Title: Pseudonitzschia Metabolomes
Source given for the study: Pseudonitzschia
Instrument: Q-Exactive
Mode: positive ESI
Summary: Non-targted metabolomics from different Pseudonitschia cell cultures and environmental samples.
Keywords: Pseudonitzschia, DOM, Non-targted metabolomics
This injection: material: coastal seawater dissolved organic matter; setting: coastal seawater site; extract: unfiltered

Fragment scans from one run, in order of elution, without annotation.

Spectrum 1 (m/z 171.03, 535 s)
| m/z | rel. int. |
|---|---|
| 78.997 | 10 |
| 83.086 | 1 |
| 89.071 | 4 |
| 97.008 | 83 |
| 102.013 | 3 |
| 120.024 | 49 |
| 125.003 | 1 |
| 130.008 | 57 |
| 143.040 | 1 |
| 148.019 | 100 |
| 149.023 | 2 |
| 166.029 | 1 |

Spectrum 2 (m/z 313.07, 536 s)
| m/z | rel. int. |
|---|---|
| 99.003 | 4 |
| 105.034 | 6 |
| 149.023 | 100 |
| 169.024 | 2 |
| 177.055 | 44 |
| 185.019 | 2 |
| 187.035 | 10 |
| 203.030 | 6 |
| 213.014 | 6 |
| 213.050 | 6 |
| 229.009 | 6 |
| 231.061 | 1 |
| 238.993 | 2 |
| 239.050 | 1 |
| 257.004 | 35 |
| 257.040 | 14 |
| 285.035 | 2 |
| 285.071 | 3 |
| 313.066 | 8 |

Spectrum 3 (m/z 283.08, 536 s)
| m/z | rel. int. |
|---|---|
| 105.034 | 20 |
| 149.024 | 26 |
| 173.039 | 6 |
| 183.023 | 45 |
| 185.039 | 5 |
| 186.007 | 17 |
| 195.012 | 32 |
| 201.034 | 46 |
| 211.021 | 17 |
| 211.055 | 100 |
| 213.034 | 4 |
| 214.039 | 6 |
| 223.044 | 15 |
| 229.030 | 14 |
| 229.065 | 55 |
| 239.049 | 24 |
| 239.086 | 7 |
| 240.232 | 10 |
| 251.075 | 5 |
| 254.248 | 16 |
| 255.044 | 40 |
| 257.060 | 26 |

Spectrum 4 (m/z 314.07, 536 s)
| m/z | rel. int. |
|---|---|
| 99.003 | 5 |
| 105.034 | 4 |
| 106.037 | 4 |
| 149.024 | 72 |
| 150.027 | 100 |
| 177.055 | 18 |
| 178.058 | 56 |
| 187.035 | 8 |
| 188.038 | 9 |
| 203.030 | 4 |
| 204.033 | 4 |
| 213.014 | 3 |
| 214.018 | 5 |
| 214.054 | 5 |
| 229.009 | 4 |
| 230.013 | 5 |
| 257.004 | 19 |
| 257.040 | 6 |
| 258.008 | 40 |
| 258.043 | 16 |
| 286.075 | 4 |
| 314.070 | 15 |

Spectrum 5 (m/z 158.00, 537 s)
| m/z | rel. int. |
|---|---|
| 78.997 | 11 |
| 97.008 | 48 |
| 106.992 | 49 |
| 120.024 | 2 |
| 125.002 | 100 |
| 130.008 | 3 |
| 148.018 | 4 |
| 158.003 | 2 |

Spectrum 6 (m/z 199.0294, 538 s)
| m/z | rel. int. |
|---|---|
| 78.997 | 4 |
| 97.008 | 19 |
| 106.992 | 46 |
| 125.002 | 100 |
| 130.008 | 3 |
| 148.018 | 4 |
| 158.003 | 45 |
| 176.013 | 25 |

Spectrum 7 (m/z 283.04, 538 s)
| m/z | rel. int. |
|---|---|
| 84.081 | 1 |
| 95.086 | 1 |
| 101.107 | 3 |
| 105.034 | 2 |
| 109.101 | 1 |
| 149.024 | 1 |
| 183.023 | 4 |
| 183.175 | 1 |
| 201.034 | 5 |
| 211.020 | 2 |
| 211.055 | 9 |
| 214.217 | 6 |
| 229.030 | 2 |
| 229.065 | 5 |
| 239.050 | 3 |
| 240.232 | 64 |
| 254.248 | 100 |
| 255.044 | 4 |
| 257.060 | 4 |

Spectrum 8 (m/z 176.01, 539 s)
| m/z | rel. int. |
|---|---|
| 78.997 | 4 |
| 97.008 | 26 |
| 106.992 | 38 |
| 120.024 | 2 |
| 125.003 | 100 |
| 130.008 | 4 |
| 138.034 | 3 |
| 148.019 | 12 |
| 158.003 | 22 |
| 166.029 | 13 |
| 176.014 | 17 |

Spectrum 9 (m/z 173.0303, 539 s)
| m/z | rel. int. |
|---|---|
| 80.993 | 1 |
| 97.008 | 3 |
| 99.003 | 12 |
| 104.008 | 2 |
| 122.019 | 69 |
| 132.004 | 23 |
| 145.035 | 3 |
| 150.014 | 100 |
| 173.030 | 4 |

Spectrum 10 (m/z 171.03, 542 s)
| m/z | rel. int. |
|---|---|
| 78.997 | 11 |
| 97.008 | 78 |
| 102.013 | 3 |
| 120.024 | 47 |
| 130.008 | 58 |
| 143.040 | 2 |
| 148.019 | 100 |

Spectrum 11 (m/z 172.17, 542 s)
| m/z | rel. int. |
|---|---|
| 78.997 | 6 |
| 88.076 | 20 |
| 89.940 | 5 |
| 97.008 | 63 |
| 102.091 | 10 |
| 106.992 | 4 |
| 107.951 | 8 |
| 120.024 | 20 |
| 121.008 | 13 |
| 121.027 | 10 |
| 125.003 | 13 |
| 125.961 | 13 |
| 130.009 | 25 |
| 130.967 | 20 |
| 131.012 | 20 |
| 139.018 | 30 |
| 148.019 | 29 |
| 148.977 | 49 |
| 149.003 | 3 |
| 149.023 | 32 |
| 167.013 | 5 |
| 172.170 | 100 |

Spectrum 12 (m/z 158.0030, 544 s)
| m/z | rel. int. |
|---|---|
| 78.997 | 11 |
| 97.008 | 44 |
| 106.992 | 50 |
| 120.024 | 1 |
| 125.002 | 100 |
| 130.008 | 2 |
| 148.018 | 3 |
| 158.003 | 2 |

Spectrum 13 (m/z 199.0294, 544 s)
| m/z | rel. int. |
|---|---|
| 78.997 | 4 |
| 97.008 | 19 |
| 106.992 | 45 |
| 125.002 | 100 |
| 130.008 | 3 |
| 148.018 | 4 |
| 158.003 | 46 |
| 176.013 | 25 |

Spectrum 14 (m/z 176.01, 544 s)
| m/z | rel. int. |
|---|---|
| 78.997 | 5 |
| 97.008 | 27 |
| 106.992 | 39 |
| 120.024 | 2 |
| 125.003 | 100 |
| 130.008 | 4 |
| 138.034 | 3 |
| 148.019 | 13 |
| 158.003 | 23 |
| 166.029 | 14 |
| 176.014 | 16 |

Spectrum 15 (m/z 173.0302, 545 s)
| m/z | rel. int. |
|---|---|
| 80.993 | 1 |
| 97.008 | 3 |
| 99.003 | 12 |
| 104.008 | 2 |
| 122.019 | 69 |
| 132.003 | 23 |
| 145.035 | 3 |
| 150.014 | 100 |
| 173.030 | 5 |

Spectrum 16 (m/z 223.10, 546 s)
| m/z | rel. int. |
|---|---|
| 149.023 | 100 |
| 176.981 | 3 |
| 177.055 | 22 |
| 178.971 | 13 |
| 194.966 | 2 |
| 199.997 | 3 |

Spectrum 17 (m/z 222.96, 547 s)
| m/z | rel. int. |
|---|---|
| 149.023 | 100 |
| 176.981 | 4 |
| 177.055 | 23 |
| 178.971 | 15 |
| 194.966 | 2 |
| 199.997 | 3 |
| 222.961 | 33 |

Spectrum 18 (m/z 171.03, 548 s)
| m/z | rel. int. |
|---|---|
| 78.997 | 11 |
| 97.008 | 78 |
| 102.013 | 3 |
| 120.024 | 48 |
| 130.008 | 58 |
| 143.040 | 2 |
| 148.019 | 100 |

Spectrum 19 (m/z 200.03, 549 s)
| m/z | rel. int. |
|---|---|
| 78.997 | 4 |
| 88.969 | 4 |
| 97.008 | 22 |
| 106.992 | 39 |
| 107.951 | 2 |
| 107.995 | 7 |
| 114.972 | 3 |
| 125.003 | 100 |
| 125.961 | 3 |
| 126.006 | 18 |
| 128.951 | 20 |
| 130.008 | 2 |
| 135.945 | 7 |
| 146.961 | 17 |
| 148.019 | 4 |
| 153.956 | 6 |
| 158.003 | 18 |
| 158.962 | 7 |
| 159.007 | 31 |
| 176.014 | 12 |
| 176.981 | 3 |
| 177.017 | 20 |

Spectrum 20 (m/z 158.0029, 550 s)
| m/z | rel. int. |
|---|---|
| 78.997 | 12 |
| 97.008 | 46 |
| 106.992 | 51 |
| 120.024 | 2 |
| 125.002 | 100 |
| 130.008 | 2 |
| 148.018 | 3 |
| 158.003 | 2 |

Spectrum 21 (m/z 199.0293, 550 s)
| m/z | rel. int. |
|---|---|
| 78.997 | 4 |
| 97.008 | 20 |
| 106.992 | 47 |
| 125.002 | 100 |
| 130.008 | 3 |
| 148.018 | 4 |
| 158.003 | 49 |
| 176.013 | 25 |

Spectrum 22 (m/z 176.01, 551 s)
| m/z | rel. int. |
|---|---|
| 78.997 | 4 |
| 97.008 | 26 |
| 106.992 | 39 |
| 120.024 | 2 |
| 125.003 | 100 |
| 130.008 | 4 |
| 138.034 | 4 |
| 148.019 | 13 |
| 158.003 | 23 |
| 166.029 | 15 |
| 176.014 | 16 |

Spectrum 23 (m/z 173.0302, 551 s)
| m/z | rel. int. |
|---|---|
| 80.993 | 1 |
| 97.008 | 3 |
| 99.003 | 12 |
| 104.008 | 2 |
| 122.019 | 69 |
| 132.003 | 23 |
| 145.035 | 3 |
| 150.014 | 100 |
| 173.030 | 5 |

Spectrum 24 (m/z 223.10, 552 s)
| m/z | rel. int. |
|---|---|
| 149.024 | 100 |
| 166.972 | 1 |
| 176.981 | 5 |
| 177.055 | 22 |
| 178.971 | 20 |
| 194.966 | 3 |
| 199.997 | 5 |

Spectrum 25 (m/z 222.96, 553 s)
| m/z | rel. int. |
|---|---|
| 149.023 | 100 |
| 166.971 | 1 |
| 176.981 | 6 |
| 177.055 | 22 |
| 178.971 | 23 |
| 194.966 | 3 |
| 194.991 | 1 |
| 196.982 | 1 |
| 199.997 | 6 |
| 222.961 | 52 |

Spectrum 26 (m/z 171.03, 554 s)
| m/z | rel. int. |
|---|---|
| 78.997 | 11 |
| 97.008 | 75 |
| 102.013 | 4 |
| 120.024 | 46 |
| 130.008 | 58 |
| 143.040 | 2 |
| 148.019 | 100 |

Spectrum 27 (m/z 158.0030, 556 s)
| m/z | rel. int. |
|---|---|
| 78.997 | 12 |
| 97.008 | 45 |
| 106.992 | 50 |
| 120.024 | 1 |
| 125.002 | 100 |
| 130.008 | 2 |
| 148.018 | 3 |
| 158.003 | 2 |

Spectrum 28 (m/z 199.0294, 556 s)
| m/z | rel. int. |
|---|---|
| 78.997 | 4 |
| 97.008 | 20 |
| 106.992 | 47 |
| 125.002 | 100 |
| 130.008 | 3 |
| 148.018 | 4 |
| 158.003 | 46 |
| 176.013 | 24 |

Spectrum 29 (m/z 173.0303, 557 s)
| m/z | rel. int. |
|---|---|
| 80.993 | 1 |
| 97.008 | 3 |
| 99.003 | 13 |
| 104.008 | 2 |
| 122.019 | 69 |
| 132.004 | 24 |
| 145.035 | 3 |
| 149.941 | 1 |
| 150.014 | 100 |
| 173.030 | 5 |

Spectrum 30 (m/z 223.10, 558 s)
| m/z | rel. int. |
|---|---|
| 149.024 | 100 |
| 166.972 | 2 |
| 176.981 | 10 |
| 177.055 | 21 |
| 178.971 | 30 |
| 194.966 | 5 |
| 194.991 | 2 |
| 196.982 | 1 |
| 199.997 | 9 |

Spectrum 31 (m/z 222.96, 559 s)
| m/z | rel. int. |
|---|---|
| 149.023 | 100 |
| 150.976 | 1 |
| 166.971 | 2 |
| 176.981 | 10 |
| 177.055 | 21 |
| 178.971 | 34 |
| 194.966 | 5 |
| 194.991 | 2 |
| 196.982 | 1 |
| 199.997 | 9 |
| 222.961 | 76 |

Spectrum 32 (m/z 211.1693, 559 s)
| m/z | rel. int. |
|---|---|
| 79.054 | 10 |
| 81.070 | 49 |
| 83.086 | 36 |
| 91.054 | 15 |
| 93.070 | 22 |
| 95.086 | 100 |
| 97.065 | 15 |
| 97.101 | 24 |
| 105.070 | 16 |
| 107.086 | 14 |
| 109.101 | 57 |
| 111.081 | 9 |
| 119.086 | 32 |
| 133.101 | 34 |
| 135.117 | 10 |
| 137.096 | 10 |
| 147.117 | 17 |
| 149.133 | 13 |
| 151.148 | 13 |
| 175.148 | 66 |
| 193.159 | 25 |
| 211.170 | 16 |

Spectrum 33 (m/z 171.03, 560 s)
| m/z | rel. int. |
|---|---|
| 78.997 | 11 |
| 97.008 | 75 |
| 102.013 | 3 |
| 120.024 | 47 |
| 130.008 | 58 |
| 143.040 | 2 |
| 148.019 | 100 |

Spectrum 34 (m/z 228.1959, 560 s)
| m/z | rel. int. |
|---|---|
| 81.070 | 42 |
| 83.086 | 39 |
| 93.070 | 13 |
| 95.086 | 100 |
| 97.065 | 9 |
| 97.101 | 28 |
| 105.070 | 8 |
| 107.086 | 9 |
| 109.101 | 68 |
| 111.080 | 12 |
| 119.086 | 20 |
| 123.117 | 8 |
| 133.101 | 24 |
| 135.117 | 7 |
| 137.096 | 10 |
| 147.117 | 14 |
| 149.133 | 8 |
| 151.148 | 13 |
| 175.148 | 77 |
| 193.159 | 31 |
| 211.169 | 9 |
| 228.196 | 12 |

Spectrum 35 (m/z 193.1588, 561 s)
| m/z | rel. int. |
|---|---|
| 79.054 | 8 |
| 81.070 | 29 |
| 84.960 | 8 |
| 91.054 | 15 |
| 93.070 | 19 |
| 95.086 | 42 |
| 97.065 | 11 |
| 105.070 | 18 |
| 107.086 | 17 |
| 107.960 | 7 |
| 109.101 | 27 |
| 119.086 | 32 |
| 121.101 | 12 |
| 130.010 | 9 |
| 133.101 | 44 |
| 135.117 | 12 |
| 137.060 | 6 |
| 137.096 | 7 |
| 147.117 | 26 |
| 149.132 | 18 |
| 175.148 | 97 |
| 193.159 | 100 |

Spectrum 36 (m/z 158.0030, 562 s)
| m/z | rel. int. |
|---|---|
| 78.997 | 12 |
| 97.008 | 44 |
| 106.992 | 49 |
| 120.024 | 1 |
| 125.002 | 100 |
| 130.008 | 2 |
| 148.018 | 3 |
| 158.003 | 2 |

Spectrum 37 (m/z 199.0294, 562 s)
| m/z | rel. int. |
|---|---|
| 78.997 | 4 |
| 97.008 | 20 |
| 106.992 | 46 |
| 125.002 | 100 |
| 130.008 | 3 |
| 148.018 | 4 |
| 158.003 | 46 |
| 176.013 | 25 |

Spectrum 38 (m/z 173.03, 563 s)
| m/z | rel. int. |
|---|---|
| 80.993 | 1 |
| 97.008 | 3 |
| 99.003 | 12 |
| 104.008 | 2 |
| 122.019 | 69 |
| 132.004 | 23 |
| 145.035 | 3 |
| 149.940 | 2 |
| 150.014 | 100 |
| 173.030 | 5 |

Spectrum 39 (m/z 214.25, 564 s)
| m/z | rel. int. |
|---|---|
| 85.101 | 1 |
| 90.903 | 2 |
| 95.086 | 1 |
| 102.001 | 14 |
| 122.019 | 3 |
| 131.930 | 5 |
| 132.004 | 2 |
| 148.018 | 1 |
| 149.941 | 22 |
| 150.014 | 12 |
| 166.029 | 1 |
| 167.951 | 2 |
| 172.957 | 2 |
| 178.989 | 1 |
| 179.957 | 1 |
| 188.973 | 5 |
| 190.969 | 3 |
| 191.025 | 2 |
| 206.984 | 3 |
| 208.980 | 13 |
| 214.253 | 100 |

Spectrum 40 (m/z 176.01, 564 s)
| m/z | rel. int. |
|---|---|
| 78.997 | 5 |
| 97.008 | 27 |
| 106.992 | 39 |
| 120.024 | 2 |
| 125.003 | 100 |
| 130.008 | 3 |
| 138.034 | 5 |
| 148.019 | 15 |
| 158.003 | 23 |
| 166.029 | 16 |
| 176.014 | 16 |

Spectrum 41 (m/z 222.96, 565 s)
| m/z | rel. int. |
|---|---|
| 149.024 | 100 |
| 150.976 | 1 |
| 166.971 | 3 |
| 176.981 | 13 |
| 177.055 | 22 |
| 178.971 | 36 |
| 184.982 | 1 |
| 194.966 | 6 |
| 194.991 | 3 |
| 196.982 | 2 |
| 199.997 | 13 |
| 222.961 | 83 |

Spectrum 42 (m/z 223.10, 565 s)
| m/z | rel. int. |
|---|---|
| 149.024 | 100 |
| 166.971 | 2 |
| 167.034 | 1 |
| 176.981 | 13 |
| 177.055 | 21 |
| 178.971 | 37 |
| 194.966 | 6 |
| 194.991 | 3 |
| 196.982 | 2 |
| 199.997 | 13 |

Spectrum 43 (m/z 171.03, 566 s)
| m/z | rel. int. |
|---|---|
| 78.997 | 11 |
| 97.008 | 75 |
| 102.013 | 3 |
| 120.024 | 47 |
| 130.008 | 57 |
| 143.040 | 2 |
| 148.019 | 100 |

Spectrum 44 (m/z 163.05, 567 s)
| m/z | rel. int. |
|---|---|
| 97.008 | 3 |
| 105.033 | 1 |
| 120.024 | 1 |
| 122.019 | 13 |
| 138.034 | 8 |
| 139.986 | 5 |
| 140.030 | 100 |
| 163.046 | 58 |

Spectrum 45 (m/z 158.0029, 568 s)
| m/z | rel. int. |
|---|---|
| 78.997 | 12 |
| 97.008 | 45 |
| 106.992 | 48 |
| 120.024 | 2 |
| 125.002 | 100 |
| 130.008 | 2 |
| 148.018 | 3 |
| 158.003 | 2 |

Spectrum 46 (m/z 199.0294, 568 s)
| m/z | rel. int. |
|---|---|
| 78.997 | 4 |
| 97.008 | 19 |
| 106.992 | 46 |
| 125.002 | 100 |
| 130.008 | 3 |
| 148.018 | 5 |
| 158.003 | 47 |
| 176.013 | 25 |

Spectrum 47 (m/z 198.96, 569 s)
| m/z | rel. int. |
|---|---|
| 78.997 | 6 |
| 97.008 | 19 |
| 106.992 | 53 |
| 125.003 | 100 |
| 130.008 | 2 |
| 148.019 | 3 |
| 158.003 | 48 |
| 176.013 | 26 |

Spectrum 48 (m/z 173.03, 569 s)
| m/z | rel. int. |
|---|---|
| 80.993 | 1 |
| 97.008 | 3 |
| 99.003 | 13 |
| 104.008 | 2 |
| 122.019 | 71 |
| 132.003 | 24 |
| 145.035 | 3 |
| 149.940 | 1 |
| 150.014 | 100 |
| 173.030 | 5 |

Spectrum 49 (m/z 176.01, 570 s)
| m/z | rel. int. |
|---|---|
| 78.997 | 5 |
| 97.008 | 27 |
| 106.992 | 38 |
| 120.024 | 2 |
| 125.003 | 100 |
| 130.008 | 3 |
| 138.034 | 5 |
| 148.019 | 16 |
| 158.003 | 22 |
| 166.029 | 19 |
| 176.014 | 16 |

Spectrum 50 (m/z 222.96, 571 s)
| m/z | rel. int. |
|---|---|
| 149.024 | 100 |
| 150.976 | 1 |
| 163.112 | 1 |
| 166.971 | 2 |
| 176.981 | 17 |
| 177.055 | 21 |
| 178.971 | 40 |
| 194.966 | 7 |
| 194.991 | 3 |
| 196.982 | 2 |
| 199.997 | 16 |
| 222.961 | 92 |

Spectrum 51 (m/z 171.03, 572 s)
| m/z | rel. int. |
|---|---|
| 78.997 | 10 |
| 97.008 | 76 |
| 102.013 | 3 |
| 120.024 | 48 |
| 130.008 | 58 |
| 143.040 | 2 |
| 148.019 | 100 |
| 166.029 | 1 |

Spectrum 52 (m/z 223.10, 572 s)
| m/z | rel. int. |
|---|---|
| 121.028 | 1 |
| 149.024 | 100 |
| 150.977 | 1 |
| 163.112 | 2 |
| 166.971 | 3 |
| 176.981 | 18 |
| 177.055 | 22 |
| 178.971 | 38 |
| 194.966 | 6 |
| 194.991 | 4 |
| 196.982 | 2 |
| 199.997 | 17 |

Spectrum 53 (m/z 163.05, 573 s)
| m/z | rel. int. |
|---|---|
| 97.008 | 3 |
| 105.034 | 1 |
| 120.024 | 1 |
| 122.019 | 12 |
| 138.034 | 8 |
| 139.986 | 5 |
| 140.030 | 100 |
| 163.046 | 58 |

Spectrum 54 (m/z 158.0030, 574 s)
| m/z | rel. int. |
|---|---|
| 78.997 | 11 |
| 97.008 | 47 |
| 106.992 | 49 |
| 120.024 | 2 |
| 125.002 | 100 |
| 130.008 | 3 |
| 148.018 | 4 |
| 158.003 | 2 |

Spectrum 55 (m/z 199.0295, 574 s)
| m/z | rel. int. |
|---|---|
| 78.997 | 4 |
| 97.008 | 19 |
| 106.992 | 46 |
| 125.002 | 100 |
| 130.008 | 3 |
| 148.018 | 5 |
| 158.003 | 48 |
| 176.013 | 26 |

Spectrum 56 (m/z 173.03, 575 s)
| m/z | rel. int. |
|---|---|
| 80.993 | 1 |
| 97.008 | 3 |
| 99.003 | 12 |
| 104.008 | 2 |
| 122.019 | 68 |
| 132.003 | 24 |
| 145.035 | 3 |
| 149.940 | 1 |
| 150.014 | 100 |
| 173.030 | 5 |

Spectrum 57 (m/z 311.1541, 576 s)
| m/z | rel. int. |
|---|---|
| 79.055 | 2 |
| 81.070 | 7 |
| 91.054 | 3 |
| 93.070 | 3 |
| 95.086 | 4 |
| 97.065 | 2 |
| 107.085 | 3 |
| 109.101 | 2 |
| 121.101 | 5 |
| 123.117 | 2 |
| 139.112 | 4 |
| 141.127 | 10 |
| 149.024 | 3 |
| 153.091 | 8 |
| 201.127 | 3 |
| 209.116 | 2 |
| 223.076 | 4 |
| 237.131 | 5 |
| 247.112 | 14 |
| 265.123 | 100 |
| 270.128 | 31 |
| 288.136 | 24 |

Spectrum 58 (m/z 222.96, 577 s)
| m/z | rel. int. |
|---|---|
| 107.086 | 1 |
| 149.024 | 100 |
| 150.976 | 1 |
| 158.971 | 1 |
| 163.112 | 1 |
| 166.971 | 3 |
| 176.981 | 21 |
| 177.055 | 22 |
| 178.971 | 45 |
| 181.986 | 1 |
| 194.966 | 7 |
| 194.991 | 5 |
| 196.982 | 2 |
| 199.997 | 20 |
| 222.961 | 96 |

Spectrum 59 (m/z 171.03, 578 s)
| m/z | rel. int. |
|---|---|
| 78.997 | 11 |
| 97.008 | 78 |
| 102.013 | 3 |
| 120.024 | 48 |
| 130.008 | 57 |
| 143.040 | 2 |
| 148.019 | 100 |
| 166.029 | 1 |

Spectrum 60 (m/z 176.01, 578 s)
| m/z | rel. int. |
|---|---|
| 78.997 | 4 |
| 97.008 | 26 |
| 106.992 | 37 |
| 120.024 | 2 |
| 125.003 | 100 |
| 130.008 | 4 |
| 138.034 | 6 |
| 148.019 | 18 |
| 158.003 | 22 |
| 166.029 | 23 |
| 176.014 | 17 |
